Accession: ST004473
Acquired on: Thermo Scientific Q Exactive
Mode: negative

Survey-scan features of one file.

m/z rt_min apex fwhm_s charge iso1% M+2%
304.820 17.24 7.8e5 5 - - -
594.962 17.24 7.4e5 2 - - -
803.962 17.24 5.2e5 2 - - -
386.736 17.24 4.5e5 4 - - -
728.021 17.24 4.0e5 2 - - -
845.964 17.24 3.9e5 4 - - -
570.987 17.24 2.7e5 4 - - -
156.005 17.24 2.2e5 6 - - -
922.973 17.24 3.0e5 5 - - -
694.952 17.24 2.4e5 4 - - -
659.001 17.25 4.4e5 9 - - -
669.976 17.25 3.5e5 3 - - -
934.954 17.25 3.4e5 3 - - -
776.008 17.25 3.4e5 2 - - -
648.474 17.25 2.7e5 2 - - -
529.969 17.25 2.6e5 10 - - -
750.981 17.25 1.5e6 26 1 23 -
562.971 17.25 5.7e5 2 - - -
128.005 17.25 4.2e5 3 - - -
365.964 17.26 4.3e5 3 - - -
223.131 17.26 4.0e5 2 - - -
305.201 17.26 3.2e5 2 - - -
447.967 17.26 3.0e5 4 - - -
694.506 17.26 2.9e5 3 - - -
424.982 17.26 2.8e5 6 - - -
624.983 17.26 2.4e5 6 - - -
521.970 17.26 6.0e5 2 - - -
576.998 17.26 5.3e5 5 - - -
554.490 17.26 4.9e5 13 - - -
747.488 17.26 4.4e5 3 - - -
647.972 17.26 4.2e5 3 - - -
645.475 17.26 3.0e5 2 - - -
551.976 17.26 2.5e5 5 - - -
510.025 17.27 1.1e6 43 - - -
845.465 17.27 4.0e5 6 - - -
142.085 17.27 2.9e5 6 - - -
669.479 17.27 7.7e5 11 - - -
891.525 17.27 2.9e5 2 - - -
767.984 17.27 2.5e5 2 - - -
860.938 17.27 2.3e5 4 - - -
696.989 17.28 1.4e6 45 - - -
803.963 17.28 6.4e5 7 - - -
587.475 17.28 6.0e5 5 - - -
717.017 17.28 4.6e5 6 - - -
759.966 17.28 3.1e5 6 - - -
605.016 17.28 2.9e5 3 - - -
708.945 17.28 2.6e5 2 - - -
778.936 17.28 2.4e5 7 - - -
967.968 17.28 2.3e5 9 - - -
387.317 17.28 4.5e5 6 - - -
247.985 17.28 3.6e5 2 - - -
630.959 17.28 3.3e5 6 - - -
203.033 17.28 2.9e5 5 - - -
741.006 17.29 4.1e5 6 - - -
520.974 17.29 3.1e5 3 - - -
886.467 17.29 2.9e5 5 - - -
209.004 17.29 9.7e5 49 - - -
561.975 17.29 5.7e5 2 - - -
537.017 17.29 4.1e5 6 - - -
781.003 17.29 4.1e5 5 - - -
529.986 17.29 3.9e5 6 - - -
688.975 17.29 3.8e5 5 - - -
756.982 17.29 3.4e5 2 - - -
674.950 17.29 2.7e5 9 - - -
127.997 17.30 1.4e6 28 - - -
553.989 17.30 1.2e6 16 - - -
594.990 17.30 1.1e6 17 - - -
904.983 17.30 3.4e5 3 - - -
674.977 17.30 3.0e5 2 - - -
580.997 17.30 2.7e5 1 - - -
223.147 17.30 8.7e5 7 - - -
305.227 17.30 7.8e5 6 - - -
592.029 17.30 5.5e5 5 - - -
674.037 17.30 4.3e5 3 - - -
444.986 17.30 3.2e5 2 - - -
120.035 17.30 3.2e5 4 - - -
932.528 17.30 3.1e5 3 - - -
838.542 17.30 3.0e5 2 - - -
944.508 17.30 2.8e5 9 - - -
665.985 17.30 2.7e5 3 - - -
870.493 17.30 2.6e5 1 - - -
387.269 17.31 1.3e6 18 - - -
471.009 17.31 9.5e5 47 - - -
541.979 17.31 6.4e5 2 - - -
469.352 17.31 6.1e5 17 - - -
774.976 17.31 3.8e5 2 - - -
694.506 17.31 3.6e5 1 - - -
763.462 17.31 3.2e5 3 - - -
551.443 17.31 2.9e5 5 - - -
673.997 17.31 2.4e5 2 - - -
860.996 17.31 6.0e5 22 - - -
659.002 17.31 5.1e5 5 - - -
651.011 17.31 3.9e5 2 - - -
697.960 17.31 3.3e5 1 - - -
794.965 17.31 2.6e5 2 - - -
570.986 17.31 2.3e5 6 - - -
714.956 17.32 6.0e5 40 - - -
521.970 17.32 4.9e5 5 - - -
546.474 17.32 4.5e5 3 - - -
265.075 17.32 3.9e5 1 - - -
927.966 17.32 3.2e5 2 - - -
709.979 17.32 1.6e6 36 - - -
881.971 17.32 6.2e5 2 - - -
471.985 17.32 3.7e5 7 - - -
788.989 17.32 3.2e5 2 - - -
636.493 17.32 3.1e5 2 2 91 -
919.985 17.32 2.9e5 3 - - -
885.965 17.33 6.6e5 3 - - -
915.487 17.33 3.9e5 2 - - -
468.715 17.33 3.0e5 3 - - -
747.988 17.33 2.9e5 2 - - -
222.917 17.33 1.2e6 4 - - -
304.859 17.33 1.0e6 4 - - -
280.979 17.33 5.7e5 10 - - -
141.968 17.33 2.9e5 4 - - -
306.197 17.33 2.6e5 15 - - -
222.892 17.34 9.1e5 5 - - -
304.819 17.34 7.7e5 5 - - -
226.028 17.34 3.1e5 3 - - -
635.992 17.34 6.8e5 6 - - -
386.733 17.34 4.1e5 5 - - -
837.981 17.34 3.5e5 4 - - -
841.471 17.34 3.2e5 6 - - -
606.942 17.34 2.2e5 5 - - -
139.731 17.34 2.2e5 4 - - -
142.319 17.34 2.1e5 2 - - -
676.965 17.35 7.1e5 5 - - -
927.469 17.35 4.2e5 3 - - -
645.475 17.35 2.3e5 3 - - -
710.480 17.35 7.6e5 16 - - -
758.967 17.35 6.5e5 2 - - -
792.482 17.35 5.6e5 2 - - -
800.968 17.35 3.2e5 5 - - -
619.020 17.35 3.0e5 2 - - -
488.984 17.35 2.9e5 3 - - -
512.986 17.36 1.1e6 16 - - -
82.003 17.36 8.1e5 4 - - -
751.482 17.36 7.9e5 13 - - -
673.029 17.36 4.7e5 2 - - -
814.018 17.36 3.4e5 2 - - -
98.975 17.36 3.0e5 5 - - -
926.966 17.37 1.1e6 26 - - -
644.975 17.37 7.1e5 4 - - -
646.018 17.37 5.9e5 3 - - -
131.083 17.37 5.6e5 5 - - -
729.975 17.37 3.1e5 10 - - -
795.974 17.37 2.7e5 6 - - -
143.108 17.37 2.1e5 3 - - -
706.487 17.37 6.4e5 7 - - -
903.507 17.37 6.1e5 1 - - -
594.962 17.37 5.6e5 4 - - -
387.316 17.37 4.8e5 2 - - -
587.475 17.37 4.5e5 3 - - -
612.002 17.37 4.5e5 3 - - -
863.005 17.37 2.7e5 6 - - -
911.494 17.38 3.6e5 5 - - -
307.003 17.38 3.0e5 3 - - -
583.981 17.38 2.8e5 3 - - -
633.980 17.38 3.0e5 4 - - -
534.493 17.39 1.1e6 16 - - -
106.041 17.39 6.0e5 2 - - -
792.980 17.39 4.4e5 2 - - -
932.027 17.39 3.9e5 4 - - -
686.478 17.39 2.8e5 5 - - -
305.856 17.39 2.5e5 9 - - -
755.976 17.39 4.9e5 4 1 64 -
817.511 17.39 4.3e5 3 - - -
735.507 17.39 4.2e5 2 - - -
878.962 17.39 3.7e5 2 - - -
882.472 17.39 3.2e5 2 - - -
262.877 17.39 2.9e5 11 - - -
815.017 17.39 2.7e5 2 - - -
139.729 17.39 2.4e5 4 - - -
142.322 17.39 2.0e5 2 - - -
764.028 17.40 3.2e5 3 2 46 -
603.973 17.40 5.5e5 12 - - -
777.008 17.40 3.5e5 2 - - -
520.973 17.40 3.2e5 4 - - -
805.028 17.40 3.1e5 3 - - -
222.893 17.41 9.3e5 6 - - -
386.734 17.41 4.4e5 4 - - -
756.541 17.41 4.1e5 4 - - -
718.468 17.41 3.1e5 2 - - -
759.964 17.41 2.5e5 2 - - -
304.818 17.41 7.9e5 4 - - -
840.971 17.41 5.2e5 6 - - -
860.938 17.41 3.3e5 8 - - -
167.066 17.41 2.9e5 3 - - -
955.986 17.42 4.3e5 2 2 75 -
565.970 17.42 2.8e5 2 - - -
794.965 17.42 2.7e5 5 - - -
140.009 17.42 2.1e5 2 - - -
677.465 17.42 3.7e5 6 - - -
570.960 17.42 2.7e5 1 - - -
940.514 17.42 2.6e5 2 - - -
717.966 17.43 8.8e5 7 - - -
347.021 17.43 6.9e5 19 - - -
903.507 17.43 4.7e5 4 - - -
652.962 17.43 3.4e5 2 - - -
509.988 17.43 3.4e5 2 - - -
